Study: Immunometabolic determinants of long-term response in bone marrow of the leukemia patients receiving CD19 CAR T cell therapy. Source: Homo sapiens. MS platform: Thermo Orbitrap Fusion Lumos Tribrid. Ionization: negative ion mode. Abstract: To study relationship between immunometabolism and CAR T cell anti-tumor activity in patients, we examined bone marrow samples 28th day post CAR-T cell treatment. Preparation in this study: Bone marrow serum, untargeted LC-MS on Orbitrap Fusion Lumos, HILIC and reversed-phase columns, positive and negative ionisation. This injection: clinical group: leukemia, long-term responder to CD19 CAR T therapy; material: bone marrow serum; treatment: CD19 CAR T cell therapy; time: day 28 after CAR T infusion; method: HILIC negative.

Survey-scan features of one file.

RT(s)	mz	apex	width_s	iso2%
295	530.3255	8.7e4	23	-
295	498.2900	6.3e5	18	-
295	557.3213	4.3e5	49	-
295	538.3522	1.5e5	18	-
295	605.3661	1.3e5	23	-
295	172.0880	7.0e4	36	-
295	216.0778	6.9e4	32	-
296	132.8678	8.4e4	58	-
296	664.3819	7.3e4	17	-
297	161.0356	1.1e5	69	-
297	149.9447	8.5e4	61	-
297	628.3627	7.5e4	22	-
297	600.2863	6.5e4	14	-
297	123.9020	1.9e5	68	-
297	159.0299	1.1e5	52	-
297	532.2999	9.8e4	31	-
298	506.3254	9.1e5	25	-
298	604.3621	3.9e5	23	-
298	528.3100	3.7e5	22	82
298	636.3507	1.9e5	25	-
298	263.9399	1.5e5	15	-
298	626.3473	1.4e5	19	-
299	602.3474	1.1e6	23	-
299	178.2986	1.6e5	5	-
299	581.3228	1.0e5	50	-
299	494.3257	7.8e4	24	-
300	276.0448	1.2e5	14	-
300	194.9886	1.0e5	34	-
300	436.2836	1.5e5	23	-
300	626.4046	1.5e5	13	-
300	159.1027	6.8e4	76	-
301	185.0432	1.5e5	15	-
301	554.3862	7.5e4	5	-
302	178.2954	1.6e5	6	-
303	106.0411	8.7e5	22	-
304	164.0578	2.3e5	11	-
304	507.3288	2.8e5	23	-
304	120.0203	2.7e5	32	-
305	125.0356	1.6e5	57	-
305	622.3735	1.2e5	13	-
